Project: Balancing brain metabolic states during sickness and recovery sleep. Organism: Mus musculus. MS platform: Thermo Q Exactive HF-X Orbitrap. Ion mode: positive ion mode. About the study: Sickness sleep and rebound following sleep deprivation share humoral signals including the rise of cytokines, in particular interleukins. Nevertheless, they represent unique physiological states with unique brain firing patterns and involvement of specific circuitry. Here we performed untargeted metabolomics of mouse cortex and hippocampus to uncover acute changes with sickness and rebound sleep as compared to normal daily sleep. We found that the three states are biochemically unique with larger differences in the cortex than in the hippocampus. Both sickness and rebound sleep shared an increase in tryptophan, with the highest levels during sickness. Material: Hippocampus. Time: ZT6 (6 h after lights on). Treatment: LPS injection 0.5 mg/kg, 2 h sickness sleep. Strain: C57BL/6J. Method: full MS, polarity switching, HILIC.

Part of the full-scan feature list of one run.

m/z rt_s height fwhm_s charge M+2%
621.1921 655 5.6e5 16 2 -
167.1065 655 3.5e5 26 - -
193.2142 655 3.4e5 18 - -
113.0230 655 2.8e5 16 - -
218.0236 655 2.6e5 18 - -
176.9915 656 4.2e6 7 - -
176.9576 656 1.3e6 10 - -
375.9050 656 5.0e5 11 - -
710.3632 656 4.5e5 9 - -
119.0855 656 3.7e5 93 - -
194.0466 656 3.6e5 19 - -
114.0548 656 2.9e5 7 - -
193.9906 657 1.1e6 12 - -
176.9864 657 9.6e5 14 - -
393.9195 657 7.5e5 25 - -
410.9456 657 4.7e5 16 - -
193.9837 657 3.3e5 25 - -
176.9782 658 2.1e6 7 - -
194.0206 658 1.7e6 10 - -
621.3178 658 8.0e5 17 - -
194.0070 658 7.9e5 6 - -
352.9551 658 7.6e5 16 - -
613.1582 658 7.5e5 8 - -
94.0651 658 5.8e5 355 - -
258.9782 658 4.6e5 14 - -
447.1163 658 3.2e5 17 - -
164.0668 658 3.1e5 29 - -
136.0215 660 1.6e6 435 - -
176.9850 660 1.3e6 13 - -
126.0549 660 2.7e5 26 - -
621.4423 661 6.2e5 6 - -
194.0061 661 5.3e5 9 - -
176.9509 662 3.5e6 4 - -
621.5679 662 6.7e5 4 - -
176.9668 663 5.3e6 17 - -
126.1025 663 2.3e6 13 1 -
196.0802 664 3.1e5 23 - -
828.2549 664 2.8e5 11 - -
260.1965 665 2.0e6 11 1 -
193.9768 665 1.6e6 6 - -
193.9934 665 1.4e6 8 - -
263.0870 665 6.9e5 9 - -
109.0760 665 6.1e5 17 - -
129.1102 665 2.7e5 29 - -
176.9672 666 3.5e6 13 - -
391.2838 667 5.1e5 86 - -
249.1846 667 4.1e5 44 - -
195.1227 667 3.7e5 62 - -
249.0715 667 3.5e5 7 - -
176.9533 668 2.7e6 6 - -
95.9966 668 9.3e5 21 - -
714.6420 668 4.0e5 12 - -
104.0705 670 5.4e6 10 - -
195.0876 670 6.4e5 18 - -
544.4564 670 4.4e5 66 - -
176.9297 670 4.1e5 41 - -
131.0532 670 3.6e5 4 - -
101.0709 670 3.0e5 38 - -
178.9753 671 5.3e6 4 - -
124.0968 671 2.1e6 43 - -
220.1819 671 4.1e5 82 - -
176.9908 672 2.7e6 22 - -
205.1545 672 7.6e5 15 - -
709.9332 672 6.1e5 10 - -
172.0967 672 4.4e5 227 - -
538.1618 672 3.3e5 37 - -
248.0763 672 2.7e5 8 - -
104.1150 673 3.9e5 6 - -
98.9841 674 4.6e6 10 - -
176.9665 674 3.7e6 8 - -
135.1015 674 3.4e6 39 - -
132.1019 674 2.7e6 81 - -
132.0767 674 1.3e6 152 - -
188.1154 674 1.2e6 8 - -
212.0889 674 6.0e5 42 - -
213.0946 674 3.7e5 32 - -
122.0964 674 3.5e5 49 - -
120.0654 674 2.7e5 48 - -
128.1069 675 3.2e6 44 - -
124.0869 675 2.9e6 28 - -
74.0963 675 1.0e6 18 - -
212.1009 675 5.8e5 42 - -
105.1038 675 3.1e5 4 - -
517.4288 675 2.9e5 20 - -
488.3940 676 5.8e5 9 - -
102.1277 676 5.6e5 46 - -
338.3413 676 5.5e5 171 - -
284.2944 676 5.1e5 7 - -
621.6938 676 4.5e5 10 - -
710.5060 676 2.8e5 11 - -
235.9662 677 6.0e5 293 - -
176.9603 677 4.2e5 10 - -
309.0941 677 3.4e5 29 - -
444.0310 679 7.9e5 8 - -
90.0913 679 5.7e5 26 - -
709.7906 679 5.2e5 9 - -
882.8302 679 3.1e5 22 - -
166.1438 679 3.0e5 26 - -
195.9769 680 6.7e5 36 - -
105.1040 680 4.9e5 8 - -
251.0464 680 3.4e5 34 - -
610.1835 680 3.1e5 45 - -
280.1620 681 4.7e5 115 - -
104.0988 682 8.1e5 11 - -
178.9503 682 2.9e5 22 - -
709.9331 683 6.4e5 6 - -
194.0131 684 3.0e5 17 - -
129.0182 685 7.3e5 8 - -
139.0025 685 6.3e5 9 - -
176.9624 685 5.5e5 30 - -
212.0711 685 3.9e5 32 - -
111.0076 685 3.1e5 8 - -
193.0343 685 2.7e5 9 - -
212.0900 686 4.8e5 13 - -
259.9662 686 4.5e5 101 - -
265.1114 686 4.2e5 15 - -
710.2195 686 4.0e5 9 - -
147.0287 686 4.0e5 9 - -
710.3629 686 2.7e5 8 - -
352.9245 689 7.2e5 10 - -
710.0760 689 3.3e5 18 - -
128.1069 690 3.2e6 39 - -
152.1281 690 1.8e6 585 - -
276.1955 690 6.9e5 384 - -
709.6466 690 3.3e5 17 - -
74.0963 691 6.6e5 32 - -
414.8618 691 4.3e5 31 - -
516.9667 692 3.1e5 10 - -
354.9141 693 3.5e5 34 - -
406.1448 693 3.2e5 8 - -
322.9922 694 1.5e6 8 1 -
91.0542 694 1.1e6 154 - -
341.0030 694 7.4e5 9 - -
614.7716 694 4.6e5 12 1 39
176.9854 695 5.2e5 18 - -
621.5682 696 3.6e5 12 - -
306.0750 696 3.1e5 10 - -
176.9515 697 1.7e6 4 - -
333.9401 697 6.5e5 10 - -
316.9135 697 5.4e5 10 - -
175.1441 699 8.3e5 11 - -
492.8772 699 2.8e5 11 - -
710.3629 699 2.7e5 10 - -
124.0869 701 2.4e6 8 1 -
130.0498 702 3.1e6 6 - -
212.1199 702 3.7e5 17 - -
152.0705 703 4.5e5 32 - -
464.0807 704 4.1e6 8 1 3
176.9509 704 1.1e6 6 - -
98.9841 705 2.3e6 12 - -
134.1174 705 3.3e5 9 - -
176.9674 706 1.6e6 13 - -
397.9201 706 5.6e5 50 - -
124.0869 709 2.5e6 12 - -
176.9521 709 1.5e6 7 - -
178.1335 709 6.6e5 24 1 -
95.9965 709 4.2e5 9 - -
632.8134 709 2.9e5 27 - -
275.9430 710 6.7e5 17 - -
456.8495 710 4.4e5 19 - -
130.0498 711 3.4e6 12 - -
321.9122 711 1.1e6 20 - -
352.9227 712 5.8e5 21 - -
258.9164 712 4.2e5 21 - -
434.8803 712 3.5e5 25 - -
212.0894 713 5.0e5 24 - -
203.1501 714 2.1e6 13 1 -
176.9902 714 1.3e6 13 - -
334.9239 714 5.1e5 40 - -
194.0197 714 4.9e5 13 - -
213.0946 714 3.6e5 81 - -
406.1450 715 3.9e5 8 - -
212.1199 715 3.6e5 12 - -
352.9885 715 3.3e5 13 - -
135.1015 717 3.3e6 6 - -
352.9512 719 2.7e5 9 - -
104.0705 720 5.0e6 9 - -
95.9965 720 3.5e5 9 - -
130.0498 721 3.3e6 11 - -
176.9517 721 1.3e6 8 - -
341.0030 721 9.5e5 8 - -
516.9666 721 3.2e5 9 - -
98.9841 722 2.2e6 22 - -
352.8814 722 3.6e5 13 - -
510.8880 722 2.9e5 53 - -
124.0869 724 2.3e6 12 - -
176.9651 726 7.1e5 17 - -
238.0237 726 4.5e5 12 - -
212.1199 727 3.6e5 18 - -
135.1015 728 3.2e6 35 - -
124.0968 728 2.2e6 47 - -
176.9669 729 1.5e6 44 - -
193.9934 729 6.4e5 7 - -
194.0196 729 4.4e5 18 - -
352.9882 729 3.4e5 17 - -
176.9902 730 1.2e6 18 - -
95.9965 730 3.4e5 13 - -
164.1281 730 3.2e5 16 - -
212.0892 731 4.5e5 22 - -
176.9510 732 8.9e5 9 - -
130.0862 733 7.1e5 18 - -
193.9935 734 5.1e5 10 - -
84.0807 734 2.6e5 11 - -
128.1069 736 2.6e6 34 - -
352.9244 736 5.3e5 22 - -
352.9477 736 5.3e5 35 - -
104.0705 737 5.5e6 11 - -
176.9520 737 1.0e6 8 - -
212.0892 737 5.1e5 24 - -
212.0696 737 3.5e5 16 - -
240.1420 737 3.5e5 229 - -
217.1069 738 2.9e6 716 - -
114.0662 738 2.6e6 26 - -
193.9755 738 3.9e5 16 - -
130.0499 739 2.8e6 9 - -
171.1128 739 2.8e6 4 - -
124.0869 739 2.0e6 12 - -
352.8811 739 3.2e5 22 - -
124.0968 740 2.2e6 8 1 -
124.0869 742 2.1e6 47 - -
100.1120 742 8.0e5 20 - -
199.9871 743 2.4e6 153 - -
86.0600 743 2.0e6 140 - -
98.9841 743 2.0e6 7 - -
176.9674 743 1.3e6 15 - -
176.9530 743 9.9e5 15 - -
103.0865 743 5.1e5 12 - -
122.0811 745 3.0e6 27 - -
176.9905 745 1.0e6 11 - -
194.0197 745 4.1e5 46 - -
536.8158 745 2.8e5 18 - -
130.0498 746 3.1e6 10 - -
95.9965 746 3.0e5 8 - -
401.8786 747 4.8e5 19 - -
352.9476 748 4.4e5 15 - -
176.9747 749 1.1e6 7 - -
95.9965 749 2.8e5 4 - -
98.9841 752 1.8e6 12 - -
124.0968 754 2.3e6 16 - -
352.9216 754 5.6e5 15 - -
191.1389 755 5.1e5 10 - -
91.0542 756 1.1e6 415 - -
176.9580 756 2.6e5 18 - -
352.9223 759 5.5e5 33 - -
212.0902 759 4.6e5 27 - -
130.0499 760 3.2e6 12 - -
135.1015 760 2.9e6 16 - -
176.9668 760 1.2e6 38 - -
304.0661 761 3.0e5 8 - -
322.0765 763 3.0e6 9 1 -
116.0705 763 4.8e5 27 - -
133.0971 764 5.1e5 12 - -
124.0968 765 2.2e6 6 - -
98.9841 765 1.7e6 20 - -
176.9901 766 1.0e6 26 - -
212.0892 766 4.8e5 57 - -
114.0662 767 2.6e6 26 1 -
132.1018 767 2.5e6 38 - -
72.0807 770 6.2e5 18 - -
352.9886 773 3.5e5 48 - -
135.1015 774 3.0e6 4 - -
176.9756 774 1.1e6 53 - -
352.9476 774 5.3e5 25 - -
123.5942 774 4.7e5 11 - -
144.1019 775 2.0e6 11 1 -
137.0709 776 2.4e6 6 - -
176.9668 777 1.0e6 28 - -
352.9237 777 5.5e5 35 - -
193.9930 777 3.7e5 33 - -
176.9901 778 9.2e5 6 - -
212.1200 778 3.7e5 46 - -
194.0844 779 4.2e6 24 - -
122.0811 779 3.7e6 7 - -
135.1015 779 3.7e6 22 - -
124.0968 779 3.0e6 72 1 -
132.1018 779 2.6e6 25 - -
128.1069 779 2.3e6 4 - -
152.1280 779 1.8e6 99 - -
195.1226 779 3.7e5 142 - -
176.9795 779 3.1e5 11 - -
137.0709 780 4.1e6 10 1 -
95.9965 783 2.7e5 29 - -
98.9841 785 1.7e6 12 - -
336.9145 785 3.8e5 8 - -
176.9517 787 8.9e5 16 - -
124.0869 789 1.7e6 20 - -
128.1069 791 2.0e6 20 - -
352.9468 792 5.0e5 45 - -
212.0902 792 3.8e5 6 - -
212.0700 792 3.5e5 24 - -
352.8810 792 3.4e5 21 - -
193.9759 792 3.4e5 22 - -
98.9841 797 1.6e6 25 - -
130.0498 798 3.0e6 16 - -
212.1193 798 3.5e5 16 - -
194.0192 798 3.1e5 13 - -
712.8478 798 2.7e5 29 - -
176.9665 800 9.7e5 11 - -
176.9898 800 8.8e5 13 - -
352.9222 800 5.5e5 56 - -
212.0893 800 4.5e5 24 - -
193.9927 800 4.1e5 29 - -
352.9880 800 3.3e5 15 - -
128.1069 803 1.9e6 19 - -
130.0862 804 1.4e6 6 - -
84.0807 804 5.7e5 4 - -
122.0811 805 3.1e6 18 - -
176.9521 805 8.0e5 15 - -
212.0699 805 3.5e5 13 - -
193.9758 805 3.2e5 13 - -
352.8810 806 2.7e5 15 - -
352.9475 807 4.2e5 46 - -
114.0661 809 2.7e6 16 - -
130.0862 811 3.4e6 10 1 -
499.0400 811 1.9e6 11 1 -
137.1034 811 1.4e6 11 - -
84.0807 811 1.3e6 7 1 -
507.0544 811 8.5e5 10 - -
176.9896 811 7.2e5 7 - -
675.0037 811 6.8e5 11 1 -
323.0763 811 5.4e5 10 - -
850.9675 811 4.0e5 10 - -
683.0177 811 3.2e5 10 - -
90.0945 812 6.9e5 11 - -
155.1269 813 3.9e6 7 - -
212.1196 813 3.7e5 10 - -
352.9879 813 2.6e5 12 - -
122.0811 814 3.0e6 9 - -
132.1018 814 2.3e6 20 - -
176.9908 814 7.9e5 8 - -
176.9666 816 9.6e5 24 - -
212.0997 816 5.9e5 22 - -
212.0890 816 4.8e5 45 - -
193.9927 816 3.6e5 19 - -
352.8809 816 3.0e5 12 - -
176.9524 818 7.9e5 8 - -
135.1015 819 2.7e6 4 - -
194.0844 821 4.2e6 35 - -
130.5895 821 3.2e5 12 - -
592.8336 822 3.1e6 11 - -
130.0498 822 2.8e6 19 - -
768.7972 822 1.2e6 11 - -
274.9590 822 1.1e6 11 - -
176.9512 822 6.8e5 10 - -
944.7610 822 4.6e5 10 - -
673.7949 822 2.8e5 7 - -
135.1015 823 2.8e6 9 - -
433.8962 823 2.5e6 10 - -
609.8599 823 4.2e5 9 - -
832.7324 823 2.7e5 7 - -
193.9926 824 3.7e5 35 - -
195.1226 824 3.0e5 47 - -
122.0811 825 2.9e6 13 - -
176.9897 825 7.8e5 13 - -
352.9880 825 2.7e5 18 - -
417.8649 826 1.2e6 10 - -
434.8916 826 4.8e5 10 - -
593.8283 826 4.2e5 10 - -
194.0193 826 2.9e5 15 - -
130.0499 829 2.9e6 9 - -
98.9841 830 1.5e6 16 - -
160.0756 830 1.5e6 31 - -
848.7634 830 8.8e5 10 - -
689.8262 830 7.8e5 9 - -
176.9903 830 7.5e5 19 - -
672.7998 830 6.8e5 9 - -
496.8360 830 3.9e5 10 - -
104.0705 831 4.8e6 4 - -
513.8626 831 3.1e6 11 - -
132.1019 831 2.3e6 9 - -
354.9252 831 1.3e6 9 - -
176.9756 831 9.3e5 102 - -
176.9783 831 3.7e5 16 - -
339.9030 831 2.7e5 9 - -
135.1015 833 2.8e6 7 - -
124.0869 833 1.9e6 35 - -
212.0700 833 3.6e5 13 - -
176.9521 834 7.6e5 13 - -
193.9759 834 2.8e5 13 - -
352.8813 834 2.7e5 13 - -
98.9841 837 1.3e6 4 - -
135.1014 838 3.0e6 22 - -
194.0844 839 4.5e6 21 - -
122.0811 839 3.0e6 31 - -
184.1238 839 1.2e6 11 - -
177.1020 839 4.6e5 27 - -
184.1301 839 4.6e5 10 - -
148.0967 839 3.7e5 379 - -
176.1160 839 3.4e5 12 - -
352.9880 841 3.0e5 20 - -
98.9840 844 1.4e6 7 - -
176.9512 847 7.2e5 7 - -
124.0868 848 1.7e6 7 - -
171.1127 849 2.8e6 81 - -
352.9467 849 3.7e5 20 - -
114.0661 850 2.4e6 12 - -
176.9665 850 9.0e5 16 - -
124.0968 851 2.4e6 54 - -
98.9841 851 1.5e6 10 - -
176.9526 852 7.3e5 7 - -
